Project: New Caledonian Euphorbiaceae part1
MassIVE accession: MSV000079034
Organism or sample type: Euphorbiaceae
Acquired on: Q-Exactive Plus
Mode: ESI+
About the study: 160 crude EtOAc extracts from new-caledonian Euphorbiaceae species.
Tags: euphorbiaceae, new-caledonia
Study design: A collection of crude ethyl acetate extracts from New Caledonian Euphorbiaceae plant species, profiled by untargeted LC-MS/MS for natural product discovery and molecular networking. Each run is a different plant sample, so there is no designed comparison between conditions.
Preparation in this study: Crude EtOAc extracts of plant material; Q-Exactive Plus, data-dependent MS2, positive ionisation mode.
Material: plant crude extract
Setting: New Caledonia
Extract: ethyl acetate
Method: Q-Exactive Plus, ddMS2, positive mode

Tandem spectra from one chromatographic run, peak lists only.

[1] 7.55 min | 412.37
177.165 [100%], 95.087 [96%], 149.134 [70%], 163.149 [70%], 109.102 [67%], 81.071 [64%], 107.087 [59%], 203.181 [57%], 121.102 [56%], 175.149 [50%], 189.165 [50%], 147.118 [45%], 187.149 [44%], 133.102 [38%], 135.118 [36%], 123.118 [35%], 161.134 [32%], 119.087 [28%]

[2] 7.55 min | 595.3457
477.244 [100%], 515.271 [97%], 116.973 [58%], 571.332 [41%], 447.224 [35%], 449.239 [33%], 473.215 [33%], 497.259 [30%], 511.228 [28%], 475.229 [27%], 445.207 [23%], 495.244 [22%], 443.191 [21%], 513.248 [19%], 493.226 [19%], 516.275 [18%], 467.244 [17%], 534.261 [15%]

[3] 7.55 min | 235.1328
235.133 [100%], 151.075 [18%], 217.122 [14%], 193.086 [12%], 177.091 [12%], 192.078 [12%], 188.083 [12%], 202.099 [8%], 179.070 [8%], 162.067 [8%], 165.091 [7%], 189.091 [6%], 189.164 [4%], 178.062 [4%], 191.106 [3%], 186.104 [3%], 163.075 [3%], 176.083 [3%]

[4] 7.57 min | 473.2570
235.135 [100%], 64.038 [11%], 236.138 [6%], 95.087 [6%], 109.102 [4%], 121.102 [4%], 64.041 [2%], 123.118 [2%]

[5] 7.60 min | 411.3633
177.164 [100%], 95.086 [100%], 81.070 [74%], 163.148 [69%], 149.133 [67%], 109.101 [66%], 203.180 [65%], 107.086 [61%], 189.164 [56%], 175.148 [53%], 121.101 [49%], 147.117 [48%], 187.148 [43%], 133.101 [41%], 135.117 [38%], 123.117 [37%], 161.133 [35%], 69.071 [33%]

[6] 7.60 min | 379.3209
81.070 [100%], 95.086 [98%], 121.101 [89%], 93.070 [77%], 83.086 [76%], 69.071 [75%], 67.055 [70%], 97.102 [58%], 107.086 [54%], 135.117 [54%], 109.101 [53%], 55.055 [40%], 79.055 [39%], 57.071 [30%], 133.101 [27%], 149.133 [22%], 97.065 [20%], 123.117 [20%]

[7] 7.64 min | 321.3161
69.070 [100%], 95.086 [88%], 83.086 [79%], 81.070 [68%], 97.102 [65%], 109.101 [51%], 57.071 [49%], 55.055 [40%], 67.055 [40%], 121.101 [37%], 71.086 [31%], 135.117 [31%], 111.117 [26%], 123.117 [23%], 93.070 [21%], 107.086 [21%], 149.132 [17%], 85.102 [16%]

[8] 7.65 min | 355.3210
95.086 [100%], 109.102 [79%], 57.071 [78%], 69.071 [71%], 81.070 [68%], 83.086 [59%], 97.102 [42%], 71.086 [35%], 121.102 [33%], 308.900 [33%], 123.117 [30%], 107.086 [28%], 55.055 [27%], 67.055 [26%], 93.070 [14%], 149.133 [14%], 159.117 [13%], 147.117 [13%]

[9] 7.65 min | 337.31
95.086 [100%], 81.071 [73%], 83.086 [63%], 69.071 [62%], 109.102 [55%], 97.102 [47%], 67.055 [39%], 55.055 [32%], 57.071 [31%], 123.117 [22%], 71.086 [17%], 111.117 [15%], 71.050 [9%], 121.102 [9%], 135.117 [8%], 85.102 [8%], 107.086 [7%], 85.065 [7%]

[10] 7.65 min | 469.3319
95.086 [100%], 81.071 [72%], 469.330 [66%], 109.102 [62%], 69.071 [56%], 121.101 [54%], 64.017 [53%], 409.310 [52%], 135.117 [50%], 133.101 [49%], 107.086 [46%], 119.086 [44%], 123.117 [40%], 189.164 [39%], 145.101 [37%], 173.133 [36%], 147.117 [34%], 83.086 [33%]

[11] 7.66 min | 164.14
164.144 [100%], 113.964 [67%], 72.938 [18%], 131.975 [17%], 90.948 [7%], 107.086 [3%], 99.949 [2%], 140.985 [2%], 115.943 [2%], 121.102 [2%], 154.991 [2%], 133.954 [1%], 81.070 [1%], 135.105 [1%]

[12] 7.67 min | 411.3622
95.086 [100%], 109.102 [85%], 81.070 [76%], 69.071 [70%], 121.101 [60%], 107.086 [59%], 161.133 [55%], 147.117 [54%], 133.101 [49%], 159.117 [47%], 123.117 [46%], 149.133 [44%], 163.148 [44%], 135.117 [43%], 393.352 [41%], 177.164 [40%], 119.086 [39%], 83.086 [38%]

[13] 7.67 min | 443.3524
425.342 [100%], 95.086 [66%], 165.091 [66%], 109.102 [54%], 69.071 [52%], 121.101 [43%], 81.070 [42%], 219.174 [40%], 107.086 [36%], 135.117 [34%], 123.117 [32%], 177.164 [30%], 119.086 [30%], 161.133 [28%], 149.133 [26%], 133.101 [25%], 57.071 [24%], 83.086 [24%]

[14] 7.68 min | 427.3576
165.091 [100%], 69.070 [24%], 83.086 [22%], 95.086 [20%], 109.101 [17%], 81.070 [16%], 205.122 [12%], 57.071 [12%], 97.102 [11%], 107.086 [10%], 149.096 [10%], 191.107 [10%], 55.055 [9%], 121.101 [8%], 71.086 [8%], 203.107 [8%], 123.117 [8%], 63.940 [7%]

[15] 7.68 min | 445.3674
165.091 [100%], 69.070 [33%], 83.086 [26%], 57.071 [16%], 95.086 [16%], 149.096 [14%], 81.070 [14%], 205.122 [14%], 97.101 [12%], 109.101 [11%], 71.086 [10%], 177.091 [10%], 191.107 [9%], 203.106 [8%], 55.055 [8%], 166.094 [8%], 121.101 [8%], 163.112 [7%]

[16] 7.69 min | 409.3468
95.086 [100%], 69.070 [84%], 109.101 [81%], 121.101 [66%], 81.070 [64%], 107.086 [63%], 149.132 [63%], 135.117 [50%], 175.148 [49%], 119.086 [45%], 163.148 [44%], 177.164 [43%], 83.086 [42%], 133.101 [41%], 189.164 [40%], 147.117 [39%], 161.133 [36%], 123.117 [35%]

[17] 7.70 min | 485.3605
485.362 [100%], 95.086 [48%], 69.071 [37%], 107.086 [33%], 109.102 [33%], 81.070 [32%], 189.163 [31%], 135.117 [31%], 121.101 [30%], 83.086 [24%], 93.070 [23%], 149.133 [22%], 161.133 [21%], 119.086 [19%], 147.117 [18%], 173.132 [17%], 315.233 [16%], 105.070 [10%]

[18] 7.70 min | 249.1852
189.164 [100%], 119.086 [29%], 135.117 [22%], 147.117 [17%], 133.101 [14%], 95.086 [13%], 107.086 [12%], 121.101 [10%], 190.167 [9%], 105.070 [8%], 249.185 [8%], 109.102 [8%], 93.070 [7%], 69.071 [6%], 179.107 [6%], 193.123 [5%], 81.070 [5%], 153.091 [5%]

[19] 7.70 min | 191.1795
191.179 [100%], 121.101 [92%], 95.086 [91%], 135.117 [82%], 107.086 [51%], 109.101 [49%], 69.070 [28%], 93.070 [25%], 149.132 [20%], 83.086 [19%], 81.070 [18%], 97.102 [16%], 55.055 [11%], 123.117 [8%], 79.055 [6%], 67.055 [5%], 136.120 [5%], 57.071 [5%]

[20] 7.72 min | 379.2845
179.107 [100%], 133.101 [51%], 161.096 [51%], 107.086 [41%], 135.117 [22%], 93.070 [20%], 121.065 [12%], 105.070 [5%], 180.110 [5%], 119.086 [4%], 151.112 [4%], 197.117 [4%], 123.044 [4%], 137.060 [3%], 109.101 [3%], 57.071 [3%], 91.055 [3%], 95.049 [3%]

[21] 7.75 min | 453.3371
435.327 [100%], 95.086 [94%], 203.180 [92%], 453.339 [81%], 297.187 [71%], 109.102 [62%], 133.102 [54%], 119.086 [52%], 107.086 [50%], 121.102 [49%], 63.973 [41%], 135.117 [40%], 81.071 [39%], 69.071 [36%], 147.117 [34%], 189.164 [29%], 123.117 [27%], 161.133 [26%]

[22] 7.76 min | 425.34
109.102 [100%], 95.086 [96%], 121.102 [62%], 135.117 [55%], 81.071 [52%], 107.086 [50%], 133.102 [49%], 123.117 [48%], 147.117 [44%], 149.133 [40%], 161.133 [40%], 119.086 [39%], 69.071 [36%], 201.164 [35%], 163.149 [31%], 137.133 [30%], 175.149 [28%], 203.180 [28%]

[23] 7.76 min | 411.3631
411.364 [100%], 81.071 [99%], 95.086 [58%], 109.102 [46%], 121.102 [33%], 107.086 [30%], 135.117 [27%], 69.071 [25%], 149.133 [23%], 163.149 [22%], 123.117 [20%], 93.071 [19%], 119.086 [19%], 133.102 [18%], 177.164 [15%], 157.101 [15%], 147.117 [15%], 159.117 [15%]

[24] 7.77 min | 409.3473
95.086 [100%], 109.102 [82%], 121.101 [62%], 175.148 [52%], 107.086 [51%], 81.071 [50%], 135.117 [49%], 149.133 [47%], 133.101 [37%], 161.133 [36%], 123.117 [36%], 163.148 [35%], 83.086 [32%], 147.117 [32%], 119.086 [32%], 69.071 [31%], 189.164 [29%], 203.180 [29%]

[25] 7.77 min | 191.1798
191.180 [100%], 121.102 [67%], 95.086 [65%], 135.117 [57%], 107.086 [38%], 109.102 [32%], 69.071 [21%], 93.070 [17%], 149.133 [15%], 83.086 [14%], 81.071 [10%], 97.102 [10%], 135.081 [6%], 123.117 [6%], 55.055 [5%], 122.105 [4%], 133.102 [4%], 79.055 [4%]

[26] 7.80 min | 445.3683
165.091 [100%], 69.071 [31%], 83.086 [29%], 57.071 [27%], 95.086 [25%], 71.086 [22%], 81.071 [20%], 109.102 [19%], 97.102 [17%], 167.071 [15%], 205.122 [15%], 149.096 [15%], 203.107 [15%], 107.086 [14%], 55.055 [14%], 166.094 [14%], 135.117 [13%], 123.117 [12%]

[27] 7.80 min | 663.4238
468.358 [100%], 186.065 [27%], 305.282 [23%], 469.362 [13%], 467.351 [6%], 201.053 [4%], 466.342 [3%], 219.063 [3%], 303.267 [3%], 187.037 [2%]

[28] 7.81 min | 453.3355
453.335 [100%], 121.102 [84%], 95.086 [75%], 109.102 [72%], 107.086 [58%], 119.086 [47%], 203.180 [44%], 133.101 [43%], 135.117 [34%], 63.911 [29%], 147.117 [29%], 81.071 [27%], 123.117 [25%], 93.070 [22%], 161.133 [20%], 69.071 [19%], 163.148 [17%], 111.117 [16%]

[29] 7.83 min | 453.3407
95.087 [100%], 121.103 [94%], 453.339 [89%], 109.103 [76%], 107.087 [67%], 203.181 [52%], 119.087 [50%], 133.103 [47%], 135.118 [42%], 147.118 [32%], 123.118 [30%], 93.071 [30%], 69.071 [25%], 81.071 [25%], 161.134 [24%], 189.166 [19%], 64.021 [18%], 175.150 [17%]

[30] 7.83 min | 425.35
95.087 [100%], 109.103 [93%], 121.103 [65%], 81.071 [53%], 123.118 [53%], 107.087 [51%], 69.071 [45%], 135.118 [43%], 133.103 [37%], 149.134 [37%], 161.134 [33%], 147.118 [31%], 163.150 [31%], 93.071 [29%], 119.087 [28%], 83.087 [28%], 137.134 [28%], 203.182 [25%]

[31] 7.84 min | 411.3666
95.087 [100%], 137.134 [90%], 81.071 [69%], 109.103 [45%], 69.071 [39%], 123.118 [31%], 107.087 [28%], 135.118 [27%], 121.103 [27%], 149.134 [25%], 133.103 [20%], 163.150 [18%], 147.118 [17%], 161.134 [17%], 85.066 [17%], 191.181 [17%], 173.098 [16%], 191.109 [16%]

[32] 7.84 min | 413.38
95.087 [100%], 149.134 [66%], 109.103 [62%], 81.071 [56%], 163.150 [56%], 121.103 [46%], 177.166 [46%], 107.087 [45%], 135.118 [41%], 123.118 [34%], 69.071 [30%], 137.134 [26%], 191.181 [23%], 93.071 [21%], 203.182 [20%], 189.166 [18%], 175.150 [18%], 147.118 [16%]

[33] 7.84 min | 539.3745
230.166 [100%], 539.375 [23%], 229.158 [23%], 231.172 [19%], 331.191 [17%], 479.353 [12%], 64.055 [11%], 273.184 [9%], 64.059 [6%], 83.012 [6%], 81.071 [5%], 272.176 [4%], 95.087 [3%], 271.168 [3%], 333.207 [2%], 89.061 [2%], 287.200 [2%]

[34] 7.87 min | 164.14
164.143 [100%], 113.964 [94%], 72.938 [26%], 131.974 [19%], 90.948 [9%], 107.086 [3%], 99.948 [3%], 115.943 [3%], 133.954 [2%], 154.991 [2%]

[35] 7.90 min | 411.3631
95.086 [100%], 137.132 [69%], 81.070 [67%], 109.101 [55%], 69.070 [41%], 123.117 [34%], 135.117 [33%], 121.101 [31%], 83.086 [30%], 107.086 [30%], 133.101 [27%], 149.133 [26%], 147.117 [25%], 161.132 [24%], 163.148 [19%], 159.117 [17%], 175.148 [17%], 191.179 [17%]

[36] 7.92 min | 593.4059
309.205 [100%], 307.189 [62%], 165.089 [61%], 451.305 [32%], 167.105 [12%], 310.209 [7%], 449.290 [7%], 308.193 [7%], 97.102 [5%], 452.306 [4%], 593.405 [3%], 183.100 [2%]

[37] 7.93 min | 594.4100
309.205 [100%], 307.189 [73%], 165.089 [71%], 451.305 [33%], 310.208 [31%], 308.193 [19%], 167.105 [14%], 452.308 [13%], 166.093 [9%], 449.289 [7%], 97.102 [6%], 183.100 [4%], 125.097 [3%], 450.292 [2%]

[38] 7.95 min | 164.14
113.964 [100%], 72.938 [27%], 131.975 [20%], 90.948 [8%], 115.944 [3%], 107.086 [3%], 99.949 [2%]

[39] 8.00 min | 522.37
461.341 [100%], 462.344 [58%], 479.351 [6%], 463.347 [5%], 480.354 [4%], 522.366 [3%]

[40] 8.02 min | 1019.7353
461.340 [100%], 521.361 [19%], 462.343 [13%], 479.351 [6%], 522.365 [3%]

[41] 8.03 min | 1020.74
461.338 [100%], 462.342 [40%], 521.360 [18%], 522.363 [9%], 479.349 [7%], 463.346 [2%], 480.353 [2%], 502.364 [2%]

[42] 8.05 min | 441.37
95.087 [100%], 109.102 [89%], 163.149 [63%], 107.087 [60%], 121.102 [52%], 81.071 [51%], 135.118 [48%], 175.150 [47%], 164.153 [37%], 123.118 [35%], 119.087 [34%], 147.118 [33%], 149.134 [32%], 176.153 [31%], 93.071 [29%], 69.071 [27%], 161.134 [27%], 133.102 [25%]

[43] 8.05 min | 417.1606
417.160 [100%], 98.098 [28%], 182.155 [11%], 63.899 [7%], 95.087 [5%], 236.012 [4%], 151.076 [3%], 81.071 [3%], 107.087 [2%], 57.071 [2%], 93.071 [2%], 149.134 [2%], 109.102 [2%], 133.103 [2%], 69.071 [2%], 135.118 [2%], 63.895 [1%], 336.170 [1%]

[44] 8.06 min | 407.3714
95.087 [100%], 109.102 [80%], 81.071 [76%], 121.102 [57%], 107.087 [52%], 123.118 [45%], 69.071 [44%], 407.372 [43%], 135.118 [41%], 147.118 [40%], 161.134 [39%], 133.102 [36%], 119.087 [36%], 149.134 [31%], 159.118 [31%], 173.134 [30%], 175.150 [29%], 187.150 [27%]

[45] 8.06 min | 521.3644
461.342 [100%], 462.345 [19%], 64.023 [12%], 197.083 [11%], 521.362 [6%], 479.352 [5%], 95.086 [4%], 81.071 [4%], 133.102 [3%], 109.102 [3%]

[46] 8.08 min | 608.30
547.274 [100%], 548.277 [89%], 608.298 [52%], 461.235 [22%], 460.227 [15%], 462.239 [11%], 549.280 [10%], 447.218 [5%], 473.237 [5%], 575.268 [5%], 474.241 [5%], 505.221 [4%], 63.923 [4%], 576.272 [4%], 459.218 [4%], 487.252 [4%], 519.243 [3%], 95.086 [3%]

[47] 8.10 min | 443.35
95.086 [100%], 109.102 [94%], 425.342 [64%], 81.071 [53%], 121.102 [45%], 107.086 [41%], 123.117 [38%], 135.117 [37%], 69.071 [33%], 149.133 [32%], 383.331 [32%], 83.086 [28%], 147.117 [28%], 163.148 [28%], 203.180 [25%], 137.133 [25%], 133.102 [24%], 161.133 [22%]

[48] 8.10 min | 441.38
95.086 [100%], 109.102 [89%], 121.102 [68%], 107.086 [56%], 81.071 [52%], 135.117 [49%], 149.133 [46%], 123.117 [41%], 163.148 [35%], 69.071 [35%], 175.148 [34%], 119.086 [31%], 137.133 [31%], 147.117 [29%], 133.102 [28%], 161.133 [27%], 83.086 [21%], 173.133 [20%]

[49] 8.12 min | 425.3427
425.343 [100%], 407.332 [32%], 95.086 [31%], 109.102 [28%], 121.102 [23%], 81.071 [19%], 135.117 [18%], 137.133 [16%], 123.118 [16%], 107.086 [15%], 161.133 [13%], 175.149 [13%], 269.192 [11%], 133.102 [11%], 149.133 [10%], 69.071 [10%], 287.202 [10%], 173.134 [9%]

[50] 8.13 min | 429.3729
165.091 [100%], 83.086 [39%], 95.086 [30%], 69.070 [28%], 81.070 [23%], 109.101 [22%], 57.071 [20%], 135.117 [18%], 166.094 [18%], 311.295 [17%], 121.101 [16%], 107.086 [16%], 205.123 [14%], 97.102 [13%], 55.055 [12%], 123.117 [12%], 71.086 [11%], 133.101 [10%]

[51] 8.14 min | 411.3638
95.086 [100%], 163.148 [98%], 83.086 [97%], 109.102 [84%], 81.071 [66%], 69.071 [62%], 107.086 [52%], 121.102 [50%], 135.117 [44%], 187.149 [44%], 149.133 [42%], 147.117 [42%], 177.164 [38%], 203.180 [37%], 123.117 [36%], 231.211 [36%], 393.353 [36%], 133.102 [34%]

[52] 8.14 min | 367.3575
57.071 [100%], 69.070 [83%], 71.086 [72%], 83.086 [64%], 81.070 [56%], 97.102 [54%], 95.086 [50%], 85.102 [45%], 135.117 [44%], 121.101 [40%], 109.102 [37%], 107.086 [30%], 55.055 [30%], 149.132 [24%], 97.065 [24%], 93.070 [23%], 67.055 [23%], 64.058 [19%]

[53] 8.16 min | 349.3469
69.071 [100%], 95.086 [85%], 83.086 [82%], 97.102 [77%], 81.070 [69%], 109.102 [51%], 57.071 [46%], 67.055 [40%], 55.055 [36%], 121.101 [34%], 111.117 [32%], 71.086 [29%], 135.117 [25%], 63.973 [20%], 107.086 [20%], 93.070 [19%], 123.117 [19%], 85.102 [15%]

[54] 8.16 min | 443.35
165.091 [100%], 95.086 [25%], 109.102 [20%], 71.086 [19%], 205.123 [18%], 57.071 [15%], 81.070 [14%], 123.117 [11%], 69.071 [10%], 149.096 [9%], 121.101 [9%], 164.083 [8%], 135.117 [8%], 107.086 [8%], 149.133 [8%], 177.091 [6%], 83.086 [6%], 166.095 [6%]

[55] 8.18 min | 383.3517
95.086 [100%], 81.070 [83%], 109.101 [80%], 69.070 [45%], 107.086 [42%], 83.086 [37%], 67.055 [36%], 97.101 [32%], 161.132 [32%], 119.085 [32%], 135.117 [31%], 121.101 [30%], 149.132 [28%], 123.117 [27%], 93.070 [26%], 57.071 [26%], 105.070 [25%], 55.055 [24%]

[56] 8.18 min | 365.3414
95.086 [100%], 81.070 [78%], 69.070 [69%], 83.086 [62%], 109.101 [61%], 97.101 [49%], 67.055 [37%], 55.055 [31%], 57.071 [30%], 123.117 [23%], 71.086 [16%], 111.117 [15%], 71.050 [12%], 85.102 [11%], 121.101 [9%], 93.070 [8%], 135.117 [8%], 107.086 [7%]

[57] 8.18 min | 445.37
165.091 [100%], 164.083 [22%], 166.095 [15%], 205.122 [10%], 95.086 [8%], 69.070 [8%], 71.086 [7%], 81.070 [7%], 83.086 [6%], 57.071 [6%], 109.101 [6%], 177.091 [4%], 149.096 [4%], 97.102 [4%], 123.117 [3%], 191.107 [3%], 135.117 [3%], 121.102 [3%]

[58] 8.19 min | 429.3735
165.091 [100%], 311.294 [32%], 95.086 [32%], 69.071 [30%], 81.070 [24%], 57.071 [21%], 109.101 [20%], 83.086 [15%], 121.101 [15%], 107.086 [14%], 71.086 [14%], 133.101 [13%], 147.117 [12%], 191.107 [12%], 163.112 [11%], 135.117 [11%], 177.091 [11%], 205.122 [11%]

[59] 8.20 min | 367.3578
57.071 [100%], 71.086 [85%], 83.086 [65%], 69.071 [65%], 85.102 [52%], 97.102 [50%], 81.071 [48%], 95.086 [45%], 135.117 [38%], 121.102 [36%], 107.086 [30%], 55.055 [29%], 109.102 [29%], 93.070 [25%], 149.133 [24%], 67.055 [20%], 97.065 [19%], 111.117 [18%]

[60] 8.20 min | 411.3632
69.071 [100%], 95.086 [76%], 81.071 [63%], 109.102 [56%], 121.101 [49%], 107.086 [41%], 163.148 [38%], 83.086 [37%], 123.117 [35%], 119.086 [34%], 133.101 [33%], 149.133 [32%], 161.132 [32%], 147.117 [31%], 93.070 [27%], 135.117 [24%], 57.071 [22%], 159.117 [22%]

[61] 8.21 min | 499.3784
163.148 [100%], 109.102 [91%], 95.086 [84%], 107.086 [74%], 231.211 [70%], 175.148 [62%], 121.101 [58%], 135.117 [52%], 81.070 [42%], 245.226 [42%], 189.164 [41%], 177.164 [39%], 123.117 [39%], 149.133 [37%], 203.179 [36%], 133.102 [35%], 119.086 [33%], 201.164 [32%]

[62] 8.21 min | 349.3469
69.071 [100%], 83.086 [87%], 95.086 [77%], 97.102 [71%], 81.070 [66%], 57.071 [49%], 109.102 [47%], 55.055 [41%], 67.055 [34%], 111.117 [30%], 121.101 [29%], 71.086 [29%], 135.117 [28%], 123.117 [24%], 93.070 [17%], 85.102 [16%], 107.086 [16%], 149.133 [13%]

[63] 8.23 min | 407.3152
179.107 [100%], 133.101 [54%], 161.096 [50%], 107.086 [43%], 93.070 [21%], 135.117 [20%], 121.065 [13%], 109.101 [7%], 95.086 [6%], 105.070 [5%], 180.110 [5%], 119.086 [5%], 81.070 [4%], 151.112 [4%], 123.044 [4%], 123.117 [4%], 57.071 [3%], 197.117 [3%]

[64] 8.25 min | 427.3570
109.101 [100%], 95.086 [87%], 149.132 [82%], 121.101 [68%], 107.086 [60%], 81.070 [53%], 161.132 [47%], 135.117 [46%], 177.164 [41%], 163.148 [40%], 123.117 [33%], 147.116 [32%], 427.351 [32%], 93.070 [30%], 175.148 [30%], 69.070 [29%], 159.117 [27%], 133.101 [26%]

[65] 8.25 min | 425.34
425.339 [100%], 95.086 [26%], 109.101 [23%], 81.070 [19%], 121.101 [12%], 107.086 [12%], 123.117 [10%], 135.117 [10%], 133.101 [9%], 69.070 [8%], 149.132 [8%], 147.117 [8%], 119.086 [8%], 83.086 [8%], 161.132 [7%], 137.132 [7%], 267.174 [5%], 57.071 [5%]

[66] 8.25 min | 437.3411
437.342 [100%], 419.330 [42%], 95.086 [37%], 213.127 [37%], 159.117 [30%], 173.133 [28%], 109.101 [26%], 121.101 [25%], 133.101 [24%], 123.117 [22%], 81.070 [21%], 107.086 [21%], 135.117 [19%], 185.132 [19%], 69.070 [16%], 119.086 [15%], 89.060 [15%], 63.903 [15%]

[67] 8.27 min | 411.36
95.086 [100%], 229.195 [86%], 241.195 [74%], 69.070 [70%], 109.101 [68%], 175.148 [62%], 187.148 [61%], 107.086 [61%], 81.070 [58%], 121.101 [58%], 159.117 [54%], 173.132 [51%], 133.101 [47%], 119.086 [45%], 147.117 [39%], 135.117 [37%], 161.132 [37%], 163.148 [36%]

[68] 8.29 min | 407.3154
179.107 [100%], 133.101 [53%], 161.096 [50%], 107.086 [45%], 135.117 [26%], 93.070 [23%], 109.101 [20%], 95.086 [18%], 81.070 [14%], 121.065 [13%], 121.101 [11%], 69.070 [10%], 119.085 [10%], 123.117 [9%], 63.983 [9%], 105.070 [8%], 57.071 [7%], 149.132 [6%]

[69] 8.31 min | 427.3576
109.102 [100%], 95.086 [94%], 121.102 [56%], 107.086 [51%], 123.117 [36%], 81.071 [36%], 69.071 [36%], 163.148 [34%], 149.133 [33%], 135.117 [30%], 83.086 [25%], 133.102 [25%], 203.180 [24%], 147.117 [22%], 93.070 [22%], 161.133 [22%], 119.086 [21%], 137.133 [20%]

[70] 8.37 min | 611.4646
311.295 [100%], 312.298 [29%], 81.070 [29%], 95.086 [27%], 67.055 [19%], 93.070 [18%], 121.101 [18%], 133.101 [16%], 109.102 [15%], 107.086 [15%], 147.117 [15%], 119.086 [15%], 145.101 [15%], 159.117 [14%], 69.071 [12%], 105.070 [12%], 135.117 [12%], 89.060 [12%]

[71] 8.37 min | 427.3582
95.086 [100%], 109.102 [74%], 81.070 [66%], 69.070 [65%], 427.357 [56%], 107.086 [52%], 165.091 [46%], 121.101 [45%], 123.117 [38%], 83.086 [37%], 147.117 [37%], 145.101 [33%], 135.117 [33%], 97.102 [32%], 149.133 [30%], 173.096 [29%], 133.101 [29%], 71.086 [29%]

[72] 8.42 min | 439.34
439.342 [100%], 95.086 [33%], 109.102 [26%], 89.060 [17%], 121.101 [17%], 81.070 [15%], 107.086 [12%], 123.117 [11%], 149.133 [11%], 135.117 [11%], 133.101 [9%], 163.148 [9%], 233.154 [9%], 189.164 [8%], 69.071 [8%], 147.117 [7%], 119.086 [7%], 175.148 [7%]

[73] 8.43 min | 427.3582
95.086 [100%], 109.102 [82%], 147.117 [81%], 81.070 [80%], 69.071 [78%], 83.086 [67%], 381.353 [67%], 159.117 [63%], 145.101 [63%], 107.086 [55%], 57.071 [55%], 161.133 [52%], 121.101 [52%], 71.086 [51%], 123.117 [47%], 133.101 [46%], 427.355 [45%], 93.071 [41%]

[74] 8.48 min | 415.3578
95.086 [100%], 81.070 [97%], 415.358 [80%], 397.347 [73%], 175.112 [56%], 109.102 [54%], 107.086 [40%], 83.086 [36%], 97.102 [35%], 135.117 [34%], 57.071 [34%], 69.071 [34%], 159.117 [33%], 379.336 [32%], 71.086 [32%], 147.117 [31%], 157.101 [31%], 121.101 [29%]
